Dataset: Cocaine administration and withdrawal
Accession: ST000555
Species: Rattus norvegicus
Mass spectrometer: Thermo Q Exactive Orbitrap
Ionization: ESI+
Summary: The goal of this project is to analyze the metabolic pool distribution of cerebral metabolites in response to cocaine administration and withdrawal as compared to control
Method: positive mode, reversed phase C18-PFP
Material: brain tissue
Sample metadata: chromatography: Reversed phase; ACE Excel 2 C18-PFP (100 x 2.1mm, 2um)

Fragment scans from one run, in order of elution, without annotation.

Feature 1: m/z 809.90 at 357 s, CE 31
336.45 72
417.38 46
462.48 56
791.14 51
809.72 100

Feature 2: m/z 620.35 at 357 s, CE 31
225.01 9
310.32 7
311.13 12
319.77 6
353.03 5
365.97 17
367.10 41
422.08 59
423.06 100
423.84 11
465.20 16
467.19 5
577.26 43
578.32 7

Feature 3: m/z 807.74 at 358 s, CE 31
411.53 54
511.64 88
608.78 100
610.30 58
705.88 63
727.32 66
735.42 59
751.95 69
765.85 53
767.76 49
773.49 82
776.09 72
783.79 58
790.96 91

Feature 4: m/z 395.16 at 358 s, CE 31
153.03 100
264.22 9
264.88 25

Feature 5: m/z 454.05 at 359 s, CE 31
321.30 22
363.84 56
407.14 22
407.96 19
408.94 32
409.85 20
410.72 26
421.04 100
421.79 16
422.44 32
424.84 34
435.33 90
436.63 32
444.97 20

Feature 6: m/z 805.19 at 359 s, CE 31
650.97 43
658.87 63
727.91 43
729.43 40
743.51 65
757.70 78
759.47 70
762.25 54
771.39 100
772.68 43
773.49 59
785.30 45
786.92 96
787.75 59

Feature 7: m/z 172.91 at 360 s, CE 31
141.03 100
158.83 1

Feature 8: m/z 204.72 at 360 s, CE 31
158.08 5
158.98 5
160.04 7
161.07 100
163.08 5
169.26 5
170.02 28
172.28 8
172.97 38
177.04 7
179.05 21
186.18 9
187.11 77
187.93 6

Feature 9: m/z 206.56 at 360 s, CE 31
151.14 12
160.97 31
162.07 29
163.06 72
165.01 17
173.97 100
174.95 70
176.93 49
179.12 38
187.98 24
189.06 36
191.13 11
191.83 12
192.92 12

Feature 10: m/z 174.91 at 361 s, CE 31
143.03 100
160.97 1

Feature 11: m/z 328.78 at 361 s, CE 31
294.80 2
296.71 100
313.85 2
314.57 8

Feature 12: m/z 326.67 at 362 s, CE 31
280.98 1
294.75 100
312.08 3
312.74 7

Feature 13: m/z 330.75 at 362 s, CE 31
297.73 28
298.77 100
315.91 5
316.64 7

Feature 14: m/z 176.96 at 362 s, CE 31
144.07 10
145.02 100
162.89 1

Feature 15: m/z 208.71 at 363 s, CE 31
99.10 11
139.18 23
163.11 16
164.13 10
165.00 25
167.12 23
175.94 31
176.94 100
178.94 95
181.10 12
190.26 20
191.07 44
195.03 21
209.05 14

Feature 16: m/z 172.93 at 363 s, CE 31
141.09 100
158.88 1

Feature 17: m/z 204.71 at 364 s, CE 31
149.14 2
158.12 3
159.01 3
160.18 6
161.04 100
163.07 4
169.18 3
170.12 9
172.03 6
173.09 5
176.99 6
178.97 25
186.08 9
187.07 27

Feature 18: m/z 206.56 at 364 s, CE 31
151.12 4
161.20 7
162.03 6
162.99 13
165.09 4
173.94 100
174.94 17
177.08 9
179.14 8
188.08 7
189.00 9
191.15 9
191.88 7
194.98 3

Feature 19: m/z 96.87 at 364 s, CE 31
55.18 100
69.30 56
96.81 10

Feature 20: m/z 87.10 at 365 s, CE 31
55.11 100
57.19 12
59.28 1
69.15 54

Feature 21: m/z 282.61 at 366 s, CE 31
153.04 27
176.94 22
223.02 33
236.16 23
237.00 45
238.16 17
239.07 33
247.26 14
249.95 72
251.02 91
252.99 16
264.18 32
265.10 100
266.11 14

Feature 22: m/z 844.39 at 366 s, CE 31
261.15 2
317.37 3
339.45 2
545.51 11
547.39 36
549.50 20
571.39 18
573.54 22
575.46 6
599.55 40
601.49 8
809.57 17
825.55 3
827.55 100

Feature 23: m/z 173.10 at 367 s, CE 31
141.07 100
158.86 1

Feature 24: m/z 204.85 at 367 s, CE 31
158.11 5
159.03 5
160.03 8
161.06 100
161.97 3
169.19 5
170.11 9
172.18 8
173.01 4
176.07 4
176.97 7
179.03 26
186.12 21
187.06 35

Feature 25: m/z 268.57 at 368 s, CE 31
211.08 11
221.89 36
223.04 49
223.92 28
224.92 100
225.98 14
235.97 57
236.97 54
239.09 13
240.02 13
241.06 19
250.00 46
251.05 41
254.00 17

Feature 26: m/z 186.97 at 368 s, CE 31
111.17 12
123.12 11
127.21 9
129.19 10
141.03 14
142.00 10
143.08 17
151.13 10
154.21 20
155.14 100
159.15 12
168.23 26
169.01 66
170.00 21

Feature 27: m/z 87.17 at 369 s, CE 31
55.12 100
57.17 7
69.18 56
87.22 4

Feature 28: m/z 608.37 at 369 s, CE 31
559.36 13
573.46 4
574.86 1
589.67 3
590.54 15
591.22 100

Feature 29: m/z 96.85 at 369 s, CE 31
55.17 100
67.07 36
69.01 49
79.16 20

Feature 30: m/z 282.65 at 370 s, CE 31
153.11 52
223.00 30
236.20 17
236.99 36
238.06 12
239.03 22
247.38 16
250.02 66
251.01 65
253.07 17
253.95 11
264.15 28
265.08 100
269.03 12

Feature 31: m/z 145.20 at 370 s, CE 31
85.09 100
86.05 6
100.98 9
103.09 4
113.03 1
127.04 40

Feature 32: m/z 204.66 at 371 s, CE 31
158.05 4
159.06 3
160.02 6
160.97 100
162.10 2
169.20 6
170.09 12
171.97 13
173.07 4
177.00 7
178.95 26
186.10 23
187.09 43
188.11 2

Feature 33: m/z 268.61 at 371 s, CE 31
222.01 37
223.06 100
223.98 22
225.01 81
225.98 17
236.00 71
236.96 77
238.04 16
239.06 26
239.98 14
240.94 25
250.15 29
251.13 85
253.97 15

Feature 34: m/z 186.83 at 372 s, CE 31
111.15 10
123.21 8
127.13 13
129.17 7
141.04 12
142.00 10
142.98 19
145.12 7
154.22 20
155.04 100
159.17 14
168.13 28
169.04 72
169.97 15

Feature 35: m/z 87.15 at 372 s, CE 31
55.08 100
57.11 9
69.08 46
87.19 2

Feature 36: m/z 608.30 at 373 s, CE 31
551.15 2
557.40 2
558.45 3
559.40 12
560.06 2
562.37 2
573.40 5
574.61 3
575.49 5
576.37 2
577.30 3
589.19 12
590.36 61
591.22 100

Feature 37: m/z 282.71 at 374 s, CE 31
176.97 23
223.04 27
236.21 22
237.02 48
237.97 24
238.96 28
249.98 82
251.06 100
252.96 18
253.94 25
255.04 22
264.28 41
265.08 83
268.90 20

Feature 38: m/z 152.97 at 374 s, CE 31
107.06 2
121.13 100
125.10 2
134.98 6
136.03 1
138.98 21

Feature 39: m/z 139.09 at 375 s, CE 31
107.05 64
121.07 100
125.02 12
139.02 14

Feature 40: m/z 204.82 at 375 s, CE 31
158.15 5
159.11 5
160.03 8
160.97 100
170.05 6
171.93 12
172.95 15
174.00 5
174.95 8
176.98 11
179.00 28
186.08 20
187.09 36
188.08 4

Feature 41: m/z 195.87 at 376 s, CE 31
163.98 100
167.09 1
178.11 2
181.80 1

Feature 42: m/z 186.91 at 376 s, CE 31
126.07 19
139.20 12
140.19 22
141.15 20
143.04 21
144.09 13
153.88 31
155.01 58
158.05 12
159.05 18
168.08 34
169.01 100
170.01 20
187.00 16

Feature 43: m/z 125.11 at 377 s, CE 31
93.05 11
107.03 100
125.10 10

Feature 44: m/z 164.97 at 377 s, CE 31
105.13 1
118.01 17
118.98 2
123.19 1
131.97 74
133.00 100
133.97 43
135.00 3
149.93 4
150.96 2

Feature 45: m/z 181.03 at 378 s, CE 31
132.19 2
133.11 34
134.15 57
135.11 13
148.95 100
152.14 2
153.14 1
161.15 2
162.09 4
163.07 4

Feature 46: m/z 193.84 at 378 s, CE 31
121.09 15
135.10 11
147.07 41
147.97 10
149.07 100
151.07 18
160.98 32
161.99 37
163.02 19
164.97 40
165.98 14
175.02 42
176.18 16
177.23 14

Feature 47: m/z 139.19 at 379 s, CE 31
83.13 2
93.15 1
95.08 2
107.09 53
110.15 1
111.09 1
121.07 100
125.09 13
138.96 11

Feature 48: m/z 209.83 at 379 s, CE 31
139.16 10
163.00 7
163.99 6
164.95 2
166.15 3
167.07 12
177.15 16
177.94 100
179.15 6
179.95 9
181.18 4
181.98 7
191.12 7
192.03 9

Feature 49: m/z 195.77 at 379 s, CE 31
163.94 100
181.61 1

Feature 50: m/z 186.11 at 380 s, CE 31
110.09 35
111.11 4
126.07 8
139.10 6
140.13 5
141.03 5
143.04 8
153.87 100
157.03 9
167.06 34
168.11 15
168.99 20
170.04 4
171.99 5

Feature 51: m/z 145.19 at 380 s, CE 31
84.26 2
85.13 29
86.11 2
98.19 2
99.13 23
100.13 1
101.07 4
102.05 3
103.22 2
109.14 1
117.10 1
118.16 2
127.10 100
128.08 2

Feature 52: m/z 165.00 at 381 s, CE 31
118.05 14
119.12 1
132.02 58
133.01 100
133.98 34
134.96 2
149.95 3
150.88 2

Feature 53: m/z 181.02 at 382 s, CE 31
105.08 6
132.09 2
133.15 51
134.15 84
135.08 25
136.15 2
148.10 3
149.00 100
151.04 2
152.04 5
153.06 2
160.97 3
162.07 6
163.12 7

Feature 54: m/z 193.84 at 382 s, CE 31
147.05 41
148.31 14
148.98 79
149.99 8
151.09 7
161.08 16
161.94 100
163.01 8
164.03 4
164.99 20
166.07 10
175.11 30
176.07 8
179.70 7

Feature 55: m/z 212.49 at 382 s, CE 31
150.10 8
165.98 27
167.07 11
167.98 11
169.01 12
177.09 12
177.98 6
179.90 59
180.97 70
184.04 19
185.15 9
194.07 37
195.00 100
199.03 9

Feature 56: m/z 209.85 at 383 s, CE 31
139.15 5
163.02 6
164.03 8
166.05 2
167.09 7
177.18 10
177.96 100
179.30 3
180.01 5
181.19 2
181.99 5
191.05 5
192.04 5
195.90 2

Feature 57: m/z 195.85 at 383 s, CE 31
164.04 100
181.65 1

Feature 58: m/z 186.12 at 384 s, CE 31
110.18 89
111.12 14
126.12 15
139.13 18
140.09 14
141.03 16
143.10 31
153.98 82
154.97 13
157.09 21
167.09 100
168.21 48
169.06 49
170.08 28

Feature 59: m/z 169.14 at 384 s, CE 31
107.08 7
109.02 6
123.09 17
124.28 2
125.13 2
133.13 3
136.14 6
136.99 100
140.27 5
141.11 40
150.10 14
151.06 96
152.06 6
154.75 5

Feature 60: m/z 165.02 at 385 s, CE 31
117.98 4
132.03 21
132.99 100
133.98 12
149.91 1
150.86 2
